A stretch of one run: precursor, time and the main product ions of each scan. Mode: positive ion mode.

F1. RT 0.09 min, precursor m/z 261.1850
<peaks>
[261.188,999];
[155.975,670];
[177.983,364];
[149.023,233];
[137.966,158];
[120.082,136];
[154.969,117];
[205.125,114];
[220.886,53];
[86.061,46];
[205.959,40];
[239.984,38];
[255.936,33];
[125.930,31];
[110.936,29];
[99.921,29];
[189.983,28];
[91.925,28];
[221.084,27];
[213.926,26];
[75.102,26];
[86.072,26]
</peaks>

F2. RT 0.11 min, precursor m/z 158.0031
<peaks>
[125.003,999];
[106.992,467];
[97.008,348];
[128.951,277];
[146.961,196];
[131.974,185];
[113.964,172];
[135.945,149];
[153.956,108];
[90.948,88];
[78.998,80];
[125.961,73];
[88.969,54];
[116.071,52];
[107.951,51];
[149.985,50];
[117.959,27];
[158.003,25];
[114.056,23];
[113.071,23];
[108.960,21];
[115.981,21]
</peaks>

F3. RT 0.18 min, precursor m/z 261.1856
<peaks>
[261.185,999];
[155.975,385];
[149.023,250];
[120.082,184];
[205.125,154];
[113.965,114];
[239.933,91];
[177.984,84];
[137.965,65];
[226.895,58];
[104.054,50];
[131.975,49];
[84.961,49];
[116.054,48];
[237.938,44];
[159.971,43];
[220.886,39];
[208.885,39];
[163.114,37];
[88.023,36];
[219.177,36];
[207.014,34];
[175.076,34];
[114.951,32];
[102.056,28]
</peaks>

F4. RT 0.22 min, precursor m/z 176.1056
<peaks>
[135.079,999];
[176.106,738];
[134.071,426];
[82.053,282];
[88.022,244];
[149.025,196];
[136.085,152];
[94.054,151];
[86.025,134];
[108.069,126];
[95.061,69];
[121.066,63];
[134.062,57];
[93.071,56];
[161.085,55];
[93.046,55];
[149.061,53];
[131.087,51];
[153.091,51];
[83.061,42];
[150.057,41];
[121.102,41];
[107.050,39];
[133.066,39];
[79.055,37];
[133.102,36];
[129.072,35];
[119.087,34];
[113.069,33]
</peaks>

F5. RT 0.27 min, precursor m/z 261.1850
<peaks>
[261.189,999];
[149.023,250];
[205.125,158];
[239.098,96];
[120.082,88];
[86.061,42];
[219.176,30];
[206.128,30];
[116.053,29];
[163.113,27];
[236.291,26];
[123.915,26]
</peaks>

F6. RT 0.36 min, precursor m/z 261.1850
<peaks>
[261.189,999];
[149.023,289];
[205.125,125];
[120.082,47];
[239.097,45];
[219.177,34];
[150.028,29];
[215.120,26]
</peaks>

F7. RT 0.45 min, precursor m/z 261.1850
<peaks>
[261.185,999];
[149.023,263];
[120.082,102];
[205.125,95];
[239.097,43];
[149.060,29]
</peaks>

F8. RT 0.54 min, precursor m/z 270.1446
<peaks>
[270.149,999];
[114.066,910];
[110.072,618];
[156.077,591];
[207.126,303];
[127.087,290];
[116.071,281];
[252.135,259];
[163.135,200];
[86.097,169];
[152.082,165];
[155.081,162];
[224.140,160];
[173.092,151];
[198.124,128];
[238.119,121];
[197.092,111];
[229.951,111];
[111.056,103];
[120.081,103];
[253.159,100];
[84.081,85];
[168.102,80];
[128.072,75];
[121.066,75];
[126.092,71];
[154.086,65];
[114.093,62];
[85.065,55];
[95.062,54];
[175.110,51];
[226.122,50];
[251.107,50];
[200.071,49];
[123.055,48];
[226.147,48]
</peaks>

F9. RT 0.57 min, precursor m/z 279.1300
<peaks>
[132.066,999];
[120.081,910];
[122.097,644];
[136.076,567];
[105.070,557];
[116.071,468];
[279.134,302];
[215.139,153];
[86.061,101];
[262.107,95];
[121.084,90];
[100.076,73];
[234.112,72];
[133.069,62];
[121.065,60];
[141.102,54];
[262.144,50];
[110.072,48];
[137.079,47];
[169.133,47];
[91.055,42];
[233.131,38];
[86.097,34];
[117.074,31];
[114.055,30];
[119.049,25];
[187.108,25];
[160.097,25];
[149.023,24];
[205.097,23];
[137.046,22];
[103.054,22];
[146.060,21];
[216.141,20]
</peaks>

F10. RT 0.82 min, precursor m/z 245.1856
<peaks>
[245.190,999];
[228.159,713];
[86.097,592];
[200.128,344];
[182.118,329];
[146.045,324];
[160.076,296];
[227.175,291];
[114.068,238];
[109.101,192];
[210.149,161];
[201.105,160];
[84.081,157];
[100.040,146];
[186.149,142];
[88.040,138];
[210.113,132];
[126.091,127];
[184.133,122];
[118.086,121];
[228.125,116];
[209.165,113];
[229.163,110];
[116.071,110];
[201.127,103];
[132.102,103];
[131.081,102];
[173.118,96];
[75.092,92];
[186.112,90];
[175.096,88];
[128.107,81];
[165.091,80];
[114.056,78];
[121.065,77];
[105.070,73]
</peaks>

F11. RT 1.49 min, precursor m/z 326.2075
<peaks>
[326.212,999];
[114.066,335];
[95.061,323];
[309.180,252];
[116.071,115];
[112.087,113];
[86.097,109];
[296.160,98];
[110.072,89];
[310.182,77];
[213.123,74];
[156.077,72];
[113.071,72];
[185.165,66];
[84.081,60];
[297.181,53];
[170.092,51];
[83.061,46];
[309.148,44];
[294.145,42];
[123.056,42];
[121.065,39];
[144.081,39];
[124.087,38];
[308.165,37];
[278.150,30];
[183.152,30];
[264.171,30];
[282.185,29];
[211.144,29];
[291.175,29];
[247.120,26];
[213.163,26];
[152.084,23];
[136.088,22];
[182.092,17]
</peaks>

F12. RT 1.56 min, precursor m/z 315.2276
<peaks>
[171.149,999];
[298.201,981];
[86.097,733];
[256.194,682];
[116.071,630];
[238.180,618];
[199.144,495];
[158.118,474];
[173.128,427];
[110.072,338];
[299.201,311];
[280.191,296];
[256.158,235];
[199.180,231];
[297.185,215];
[84.081,208];
[111.075,207];
[281.113,196];
[149.060,185];
[215.081,182];
[140.107,178];
[142.086,159];
[158.081,152];
[257.196,135];
[217.155,134];
[298.111,128];
[244.108,122];
[239.184,119];
[279.175,118];
[298.170,115];
[156.077,115];
[89.108,108];
[227.127,104];
[114.067,103];
[157.081,101];
[270.169,95]
</peaks>

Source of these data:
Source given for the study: Homo sapiens
Instrument: Q Exactive
Preparation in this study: Soil swab extracts analysed by LC-MS/MS on a Q Exactive; injection blanks and an extraction blank included.
Time: 14 days since placement
Treatment: corpse decomposition
Health: post rupture
Material: soil beneath corpse left hip
Setting: pine forest
Title: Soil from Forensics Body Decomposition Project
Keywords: Corpse, Swab, Decomposition
MassIVE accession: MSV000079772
